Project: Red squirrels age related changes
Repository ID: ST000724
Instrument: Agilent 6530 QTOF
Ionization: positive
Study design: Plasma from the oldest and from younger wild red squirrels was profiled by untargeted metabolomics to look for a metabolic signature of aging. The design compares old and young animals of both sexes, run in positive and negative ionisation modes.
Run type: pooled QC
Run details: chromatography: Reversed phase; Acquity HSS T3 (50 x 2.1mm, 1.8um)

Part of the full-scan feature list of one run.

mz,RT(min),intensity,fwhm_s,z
445.327,22.81,3.0e3,8,-
722.498,22.81,2.6e3,3,-
452.389,22.81,2.4e3,2,-
519.446,22.82,3.9e3,2,-
163.147,22.82,3.2e3,3,-
217.194,22.82,3.2e3,3,-
149.132,22.82,3.0e3,3,-
672.514,22.82,2.8e3,3,-
674.428,22.82,2.3e3,7,-
393.299,22.83,8.8e3,4,1
489.321,22.83,6.4e3,3,-
392.761,22.83,3.0e3,3,-
718.463,22.83,2.5e3,6,-
252.641,22.83,5.9e3,3,-
713.430,22.83,3.0e3,3,-
99.969,22.84,1.5e4,6,-
140.995,22.84,1.2e4,6,-
557.362,22.84,6.9e3,4,2
633.309,22.84,6.7e3,3,-
101.965,22.84,6.3e3,6,-
297.657,22.84,5.7e3,4,2
618.329,22.84,4.2e3,7,-
318.172,22.84,4.2e3,4,-
628.360,22.84,3.6e3,2,-
566.342,22.84,3.5e3,4,-
98.962,22.84,2.7e3,5,-
298.655,22.84,2.6e3,3,-
558.354,22.84,2.6e3,2,-
496.343,22.85,1.3e4,14,-
405.299,22.85,3.8e3,5,-
223.168,22.85,3.7e3,5,-
167.010,22.85,3.4e3,10,-
363.252,22.86,6.7e3,2,-
598.387,22.87,5.0e3,2,-
385.235,22.87,4.5e3,3,-
377.300,22.87,4.1e3,3,-
464.370,22.87,3.5e3,5,-
696.427,22.87,3.4e3,7,1
485.314,22.87,2.9e3,7,-
393.219,22.88,8.8e3,4,1
678.468,22.88,8.6e3,4,1
399.219,22.88,6.0e3,3,1
868.538,22.88,5.0e3,4,-
274.673,22.88,4.9e3,4,2
854.553,22.88,4.9e3,7,-
804.561,22.88,3.4e3,2,-
455.328,22.88,2.9e3,2,-
634.452,22.88,2.7e3,4,-
878.553,22.88,2.6e3,11,-
928.548,22.88,2.5e3,4,1
752.450,22.88,2.4e3,3,-
189.127,22.88,2.3e3,4,-
379.278,22.88,1.2e4,5,-
470.337,22.88,1.1e4,6,-
356.189,22.88,1.1e4,4,1
503.368,22.88,9.9e3,4,1
700.450,22.88,9.3e3,4,1
542.323,22.88,8.8e3,3,-
341.200,22.88,8.4e3,3,-
601.439,22.88,7.1e3,3,-
844.563,22.88,7.1e3,4,-
836.545,22.88,6.1e3,2,1
253.649,22.88,6.0e3,3,-
416.223,22.88,5.5e3,4,1
626.451,22.88,4.5e3,3,-
730.464,22.88,4.4e3,3,1
535.377,22.88,3.9e3,2,-
411.245,22.88,3.8e3,4,-
338.197,22.88,3.7e3,3,-
492.340,22.88,3.7e3,3,-
722.445,22.88,3.3e3,4,1
635.455,22.88,3.3e3,6,-
780.536,22.88,3.3e3,4,-
627.441,22.88,3.3e3,6,-
810.565,22.88,3.1e3,5,-
406.776,22.88,3.0e3,2,-
602.432,22.88,3.0e3,4,-
755.457,22.88,2.9e3,4,1
487.314,22.88,2.8e3,3,-
846.571,22.88,2.6e3,9,-
912.560,22.88,2.6e3,4,-
607.434,22.88,2.5e3,5,-
327.220,22.88,2.5e3,3,-
445.224,22.88,2.5e3,12,-
856.556,22.88,2.4e3,3,-
603.433,22.88,2.4e3,5,-
822.567,22.88,2.4e3,5,-
647.439,22.88,2.4e3,12,-
649.435,22.88,2.3e3,4,-
351.229,22.89,1.5e4,3,-
345.210,22.89,1.1e4,4,-
306.275,22.89,1.0e4,3,-
369.210,22.89,9.9e3,3,-
284.293,22.89,9.1e3,3,1
471.343,22.89,8.9e3,4,-
375.227,22.89,8.9e3,3,1
523.359,22.89,8.7e3,4,-
353.245,22.89,8.2e3,3,-
352.210,22.89,7.5e3,3,-
301.211,22.89,6.8e3,6,-
712.449,22.89,5.9e3,4,-
599.395,22.89,4.9e3,4,-
370.216,22.89,4.8e3,4,1
576.395,22.89,4.4e3,2,-
557.382,22.89,3.7e3,3,-
402.793,22.89,3.5e3,3,2
573.410,22.89,3.4e3,5,-
364.189,22.89,3.0e3,3,-
408.309,22.89,2.9e3,2,-
493.336,22.89,2.8e3,3,-
616.428,22.89,2.8e3,3,-
710.434,22.89,2.8e3,3,-
690.451,22.89,2.6e3,5,-
361.184,22.89,2.4e3,5,-
898.576,22.89,2.4e3,8,-
475.327,22.89,2.3e3,5,-
813.537,22.89,2.3e3,4,-
431.313,22.90,1.2e4,3,1
168.614,22.90,7.5e3,5,2
393.293,22.90,6.5e3,3,-
858.576,22.90,6.5e3,5,1
387.182,22.90,6.4e3,4,-
365.179,22.90,4.9e3,3,1
563.393,22.90,3.9e3,5,-
406.178,22.90,3.7e3,4,-
421.309,22.90,3.2e3,4,-
472.340,22.90,3.1e3,4,-
388.199,22.90,3.0e3,3,-
564.400,22.90,2.6e3,6,-
521.353,22.90,2.5e3,3,-
173.108,22.91,2.5e3,5,-
182.966,22.92,4.9e3,12,-
617.459,22.92,3.4e3,2,-
185.110,22.92,2.7e3,9,-
323.254,22.93,3.0e3,2,-
147.953,22.93,2.5e3,3,-
98.962,22.93,2.4e3,3,-
536.403,22.93,2.9e3,4,-
185.988,22.93,2.8e3,4,-
85.101,22.93,2.5e3,7,-
181.623,22.94,3.6e3,5,-
57.071,22.94,3.5e3,6,-
330.247,22.94,3.2e3,6,-
71.086,22.94,2.8e3,6,-
363.252,22.95,6.2e3,4,-
379.288,22.95,5.4e3,4,-
850.536,22.95,4.9e3,4,1
607.449,22.95,4.6e3,5,1
600.396,22.95,4.3e3,4,1
469.335,22.95,4.1e3,4,-
606.447,22.95,3.8e3,4,-
563.268,22.95,3.8e3,4,-
483.346,22.95,3.7e3,7,1
657.431,22.95,2.9e3,7,1
447.334,22.95,2.9e3,3,-
493.372,22.95,2.7e3,3,-
887.595,22.95,2.5e3,4,-
682.439,22.95,2.5e3,4,-
445.233,22.95,2.4e3,3,-
593.428,22.95,2.4e3,5,-
545.384,22.96,1.4e4,5,-
615.455,22.96,1.2e4,4,1
836.545,22.96,1.2e4,3,1
367.218,22.96,1.0e4,4,-
341.182,22.96,1.0e4,5,1
549.379,22.96,1.0e4,4,1
561.384,22.96,9.5e3,4,1
613.442,22.96,9.5e3,4,-
542.327,22.96,9.2e3,3,-
368.205,22.96,8.2e3,5,-
625.446,22.96,7.9e3,4,1
339.281,22.96,7.7e3,3,-
617.470,22.96,7.3e3,3,-
497.355,22.96,7.3e3,4,1
825.691,22.96,7.3e3,8,1
337.183,22.96,6.6e3,5,-
631.461,22.96,6.3e3,3,-
519.342,22.96,6.1e3,5,-
883.772,22.96,6.0e3,4,1
522.361,22.96,5.9e3,6,1
393.299,22.96,5.9e3,5,-
691.494,22.96,5.5e3,3,-
854.551,22.96,5.3e3,4,1
495.349,22.96,5.0e3,6,-
868.558,22.96,4.8e3,3,1
305.243,22.96,4.8e3,5,-
432.195,22.96,4.7e3,4,-
267.268,22.96,4.4e3,3,-
491.368,22.96,4.1e3,3,-
780.550,22.96,4.0e3,4,-
646.456,22.96,3.9e3,2,-
618.465,22.96,3.9e3,4,-
611.429,22.96,3.8e3,4,1
442.244,22.96,3.7e3,2,-
641.418,22.96,3.5e3,8,-
668.444,22.96,3.5e3,4,1
459.342,22.96,3.4e3,8,-
779.541,22.96,3.3e3,4,-
860.555,22.96,3.2e3,3,1
521.363,22.96,3.1e3,5,-
